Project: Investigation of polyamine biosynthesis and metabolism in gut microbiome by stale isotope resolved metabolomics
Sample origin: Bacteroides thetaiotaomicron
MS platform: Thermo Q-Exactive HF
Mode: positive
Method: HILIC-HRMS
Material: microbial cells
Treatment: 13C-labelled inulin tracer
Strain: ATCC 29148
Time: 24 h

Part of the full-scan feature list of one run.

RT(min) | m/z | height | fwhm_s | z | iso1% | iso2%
2.76 | 402.3943 | 1.8e6 | 61 | - | - | -
2.76 | 341.3054 | 2.8e5 | 36 | - | - | -
2.76 | 373.3064 | 2.0e5 | 34 | - | - | -
2.76 | 200.1112 | 1.9e5 | 36 | - | - | -
2.78 | 363.2377 | 4.1e5 | 7 | - | - | -
2.78 | 318.1041 | 2.0e5 | 22 | - | - | -
2.78 | 419.3926 | 2.0e5 | 12 | - | - | -
2.78 | 384.7723 | 2.0e5 | 4 | - | - | -
2.79 | 356.3524 | 2.4e6 | 60 | - | - | -
2.79 | 303.3089 | 2.4e6 | 61 | - | - | -
2.79 | 211.1442 | 1.2e6 | 50 | - | - | -
2.79 | 362.3265 | 8.2e5 | 54 | - | - | -
2.79 | 391.4948 | 5.9e5 | 6 | - | - | -
2.79 | 708.5117 | 4.7e5 | 46 | - | - | -
2.79 | 125.0963 | 3.6e5 | 41 | - | - | -
2.79 | 155.1068 | 3.4e5 | 36 | - | - | -
2.79 | 568.5666 | 3.0e5 | 26 | - | - | -
2.79 | 308.2948 | 2.8e5 | 57 | - | - | -
2.79 | 370.0330 | 2.8e5 | 26 | - | - | -
2.79 | 442.2898 | 2.5e5 | 18 | - | - | -
2.79 | 226.1188 | 2.3e5 | 23 | - | - | -
2.79 | 619.5272 | 2.2e5 | 59 | - | - | -
2.79 | 254.2116 | 2.2e5 | 53 | - | - | -
2.79 | 219.2150 | 2.0e5 | 5 | - | - | -
2.80 | 648.4622 | 7.7e5 | 57 | 1 | 29 | -
2.80 | 427.5989 | 4.6e5 | 9 | - | - | -
2.80 | 298.1142 | 3.5e5 | 27 | - | - | -
2.80 | 758.2214 | 2.7e5 | 55 | - | - | -
2.80 | 498.8037 | 2.7e5 | 9 | - | - | -
2.80 | 397.3985 | 2.6e5 | 38 | - | - | -
2.80 | 318.2176 | 2.5e5 | 29 | - | - | -
2.80 | 292.4430 | 2.5e5 | 12 | - | - | -
2.81 | 310.3105 | 2.4e6 | 63 | - | - | -
2.81 | 257.2669 | 1.1e6 | 50 | - | - | -
2.81 | 243.6848 | 6.8e5 | 38 | - | - | -
2.81 | 153.0911 | 5.7e5 | 52 | - | - | -
2.81 | 642.6033 | 4.4e5 | 41 | - | - | -
2.81 | 253.1547 | 3.4e5 | 61 | - | - | -
2.81 | 480.5143 | 2.9e5 | 32 | - | - | -
2.81 | 521.9920 | 2.9e5 | 9 | - | - | -
2.81 | 446.4206 | 2.7e5 | 40 | - | - | -
2.81 | 256.8506 | 2.6e5 | 17 | - | - | -
2.81 | 425.7750 | 2.1e5 | 15 | - | - | -
2.81 | 246.1323 | 2.1e5 | 30 | - | - | -
2.81 | 483.6469 | 2.1e5 | 13 | - | - | -
2.81 | 389.9226 | 2.0e5 | 14 | - | - | -
2.81 | 333.2061 | 2.0e5 | 16 | - | - | -
2.82 | 280.2636 | 2.4e6 | 54 | - | - | -
2.82 | 197.1286 | 9.9e5 | 44 | - | - | -
2.82 | 229.1009 | 4.5e5 | 63 | - | - | -
2.82 | 109.1016 | 4.4e5 | 51 | - | - | -
2.82 | 313.2739 | 3.9e5 | 41 | - | - | -
2.82 | 536.5768 | 3.1e5 | 60 | - | - | -
2.82 | 360.3744 | 2.7e5 | 49 | - | - | -
2.82 | 156.0769 | 2.3e5 | 40 | - | - | -
2.83 | 347.2265 | 4.9e5 | 5 | - | - | -
2.83 | 400.3788 | 4.0e5 | 41 | - | - | -
2.83 | 246.1814 | 2.5e5 | 24 | - | - | -
2.83 | 328.1392 | 2.1e5 | 20 | - | - | -
2.84 | 311.3139 | 5.4e5 | 62 | - | - | -
2.84 | 352.2460 | 4.0e5 | 48 | - | - | -
2.84 | 565.5667 | 3.1e5 | 43 | - | - | -
2.84 | 313.3972 | 3.0e5 | 9 | - | - | -
2.84 | 386.3265 | 2.4e5 | 23 | - | - | -
2.84 | 313.5978 | 2.2e5 | 35 | - | - | -
2.84 | 591.4960 | 2.2e5 | 53 | - | - | -
2.84 | 363.3298 | 2.2e5 | 60 | - | - | -
2.84 | 437.4102 | 2.1e5 | 13 | - | - | -
2.85 | 353.2663 | 2.6e6 | 43 | 1 | 21 | -
2.85 | 348.3110 | 2.0e6 | 60 | - | - | -
2.85 | 175.1079 | 1.8e6 | 59 | 1 | 9 | -
2.85 | 331.2844 | 1.6e6 | 58 | 1 | 26 | -
2.85 | 201.0871 | 7.2e5 | 23 | - | - | -
2.85 | 352.3210 | 6.5e5 | 53 | - | - | -
2.85 | 242.2115 | 6.4e5 | 39 | - | - | -
2.85 | 362.9868 | 5.7e5 | 9 | 2 | 45 | -
2.85 | 332.3432 | 4.8e5 | 52 | - | - | -
2.85 | 340.3579 | 4.7e5 | 54 | - | - | -
2.85 | 615.5755 | 4.2e5 | 44 | - | - | -
2.85 | 223.0638 | 4.2e5 | 38 | - | - | -
2.85 | 232.1293 | 3.1e5 | 15 | - | - | -
2.85 | 462.2901 | 3.0e5 | 12 | - | - | -
2.85 | 347.4274 | 2.7e5 | 25 | - | - | -
2.85 | 298.2741 | 2.0e5 | 23 | - | - | -
2.85 | 176.0378 | 2.0e5 | 10 | - | - | -
2.86 | 299.3057 | 5.2e5 | 55 | - | - | -
2.86 | 361.3272 | 4.0e5 | 46 | - | - | -
2.86 | 168.0769 | 2.2e5 | 25 | - | - | -
2.86 | 358.2590 | 2.2e5 | 44 | - | - | -
2.86 | 343.2107 | 2.1e5 | 44 | - | - | -
2.88 | 170.1177 | 1.5e6 | 55 | - | - | -
2.88 | 149.0235 | 1.5e6 | 55 | - | - | -
2.88 | 619.6138 | 1.2e6 | 43 | - | - | -
2.88 | 124.0396 | 7.6e5 | 21 | - | - | -
2.88 | 205.1185 | 4.0e5 | 21 | - | - | -
2.88 | 284.1350 | 2.1e5 | 11 | - | - | -
2.88 | 643.6066 | 2.0e5 | 57 | - | - | -
2.89 | 340.3483 | 2.0e6 | 71 | - | - | -
2.89 | 356.3715 | 8.3e5 | 68 | - | - | -
2.89 | 382.3011 | 7.3e5 | 49 | 1 | 18 | -
2.89 | 408.3084 | 7.0e5 | 44 | - | - | -
2.89 | 532.4395 | 5.9e5 | 55 | - | - | -
2.89 | 195.1130 | 5.8e5 | 49 | - | - | -
2.89 | 338.3174 | 5.5e5 | 52 | - | - | -
2.89 | 473.2644 | 5.3e5 | 29 | - | - | -
2.89 | 173.1326 | 4.9e5 | 51 | - | - | -
2.89 | 228.0980 | 2.8e5 | 29 | - | - | -
2.89 | 225.0984 | 2.5e5 | 11 | - | - | -
2.89 | 376.3697 | 2.3e5 | 20 | - | - | -
2.90 | 330.2639 | 4.2e5 | 38 | - | - | -
2.91 | 132.1021 | 2.5e6 | 6 | - | - | -
2.91 | 663.4536 | 3.4e5 | 34 | - | - | -
2.91 | 391.9963 | 2.6e5 | 27 | - | - | -
2.92 | 366.3733 | 1.2e6 | 63 | 1 | 26 | -
2.92 | 357.3559 | 6.3e5 | 58 | - | - | -
2.92 | 281.2670 | 5.7e5 | 48 | - | - | -
2.92 | 208.1697 | 5.7e5 | 53 | - | - | -
2.92 | 185.1286 | 4.3e5 | 68 | - | - | -
2.92 | 198.1279 | 4.0e5 | 32 | - | - | -
2.92 | 198.0875 | 3.5e5 | 29 | - | - | -
2.92 | 332.8716 | 3.3e5 | 41 | - | - | -
2.92 | 537.5354 | 3.1e5 | 37 | - | - | -
2.92 | 468.4414 | 2.8e5 | 45 | - | - | -
2.92 | 163.1482 | 2.8e5 | 42 | - | - | -
2.92 | 321.3154 | 2.8e5 | 17 | - | - | -
2.92 | 181.0973 | 2.4e5 | 41 | - | - | -
2.92 | 563.5512 | 2.1e5 | 35 | - | - | -
2.92 | 231.1172 | 2.1e5 | 34 | - | - | -
2.93 | 346.3317 | 2.4e6 | 59 | - | - | -
2.93 | 647.4588 | 1.7e6 | 55 | - | - | -
2.93 | 360.3239 | 1.5e6 | 53 | - | - | -
2.93 | 403.3979 | 5.8e5 | 54 | - | - | -
2.93 | 444.3798 | 4.6e5 | 50 | - | - | -
2.93 | 390.3580 | 3.7e5 | 47 | - | - | -
2.93 | 142.1228 | 3.6e5 | 35 | - | - | -
2.93 | 192.1596 | 3.2e5 | 14 | - | - | -
2.93 | 214.1803 | 3.1e5 | 31 | - | - | -
2.93 | 483.6469 | 2.7e5 | 12 | - | - | -
2.93 | 292.4430 | 2.6e5 | 6 | - | - | -
2.93 | 684.2025 | 2.3e5 | 13 | - | - | -
2.94 | 680.4803 | 8.0e5 | 53 | 1 | 51 | 17
2.94 | 374.5786 | 2.6e5 | 9 | - | - | -
2.95 | 144.0657 | 4.6e5 | 28 | - | - | -
2.95 | 156.1385 | 2.5e5 | 61 | - | - | -
2.95 | 462.5402 | 2.5e5 | 9 | - | - | -
2.96 | 205.0863 | 4.8e5 | 53 | - | - | -
2.96 | 389.5883 | 3.7e5 | 11 | - | - | -
2.96 | 304.8733 | 3.3e5 | 9 | - | - | -
2.96 | 279.1345 | 3.2e5 | 38 | - | - | -
2.96 | 282.1342 | 2.0e5 | 5 | - | - | -
2.97 | 347.2904 | 5.3e5 | 43 | - | - | -
2.97 | 370.2336 | 3.0e5 | 7 | - | - | -
2.97 | 362.2979 | 2.5e5 | 21 | - | - | -
3.00 | 104.0711 | 2.7e6 | 5 | - | - | -
3.00 | 161.0922 | 1.4e6 | 52 | - | - | -
3.00 | 509.5489 | 2.2e5 | 58 | - | - | -
3.00 | 186.0875 | 2.2e5 | 29 | - | - | -
3.01 | 230.0483 | 5.9e5 | 41 | - | - | -
3.01 | 338.3657 | 4.7e5 | 64 | - | - | -
3.01 | 191.1027 | 3.1e5 | 33 | - | - | -
3.01 | 363.4883 | 2.7e5 | 11 | - | - | -
3.01 | 533.4428 | 2.2e5 | 41 | - | - | -
3.01 | 160.0970 | 1.9e5 | 35 | - | - | -
3.02 | 357.3364 | 4.6e5 | 40 | - | - | -
3.02 | 320.7002 | 3.5e5 | 17 | - | - | -
3.02 | 296.2586 | 2.7e5 | 36 | - | - | -
3.04 | 418.3891 | 5.6e5 | 49 | 1 | 34 | -
3.04 | 198.1854 | 5.6e5 | 53 | - | - | -
3.04 | 354.3369 | 4.9e5 | 52 | 1 | 31 | -
3.04 | 440.4099 | 4.7e5 | 59 | - | - | -
3.04 | 596.5977 | 2.6e5 | 47 | - | - | -
3.04 | 521.6574 | 2.3e5 | 20 | 3 | 94 | -
3.05 | 209.1538 | 9.6e5 | 62 | - | - | -
3.05 | 319.3039 | 9.3e5 | 57 | - | - | -
3.05 | 614.5720 | 7.8e5 | 63 | - | - | -
3.05 | 508.5455 | 6.1e5 | 63 | - | - | -
3.05 | 586.5407 | 5.8e5 | 50 | 1 | 41 | -
3.05 | 191.1431 | 4.2e5 | 51 | - | - | -
3.05 | 427.2650 | 4.2e5 | 16 | - | - | -
3.05 | 200.1646 | 4.0e5 | 46 | - | - | -
3.05 | 211.1694 | 2.2e5 | 32 | - | - | -
3.06 | 621.6292 | 5.1e5 | 44 | 1 | 49 | -
3.06 | 209.1776 | 3.6e5 | 50 | - | - | -
3.06 | 102.0554 | 2.4e5 | 16 | - | - | -
3.06 | 134.0272 | 2.3e5 | 51 | - | - | -
3.06 | 333.2061 | 2.1e5 | 10 | - | - | -
3.06 | 664.4572 | 1.9e5 | 36 | - | - | -
3.07 | 594.6015 | 2.4e5 | 52 | - | - | -
3.09 | 135.0806 | 4.5e5 | 42 | - | - | -
3.09 | 290.5910 | 2.0e5 | 5 | - | - | -
3.09 | 113.1077 | 2.0e5 | 9 | - | - | -
3.10 | 675.6763 | 2.1e6 | 49 | 1 | 52 | -
3.10 | 187.1079 | 1.5e6 | 52 | - | - | -
3.10 | 337.3295 | 7.8e5 | 58 | - | - | -
3.10 | 593.5981 | 5.1e5 | 42 | - | - | -
3.10 | 278.2479 | 2.4e5 | 65 | - | - | -
3.11 | 107.0860 | 3.3e5 | 52 | - | - | -
3.12 | 95.0861 | 2.4e5 | 52 | - | - | -
3.13 | 337.9846 | 3.3e5 | 4 | - | - | -
3.13 | 173.1368 | 2.9e5 | 49 | - | - | -
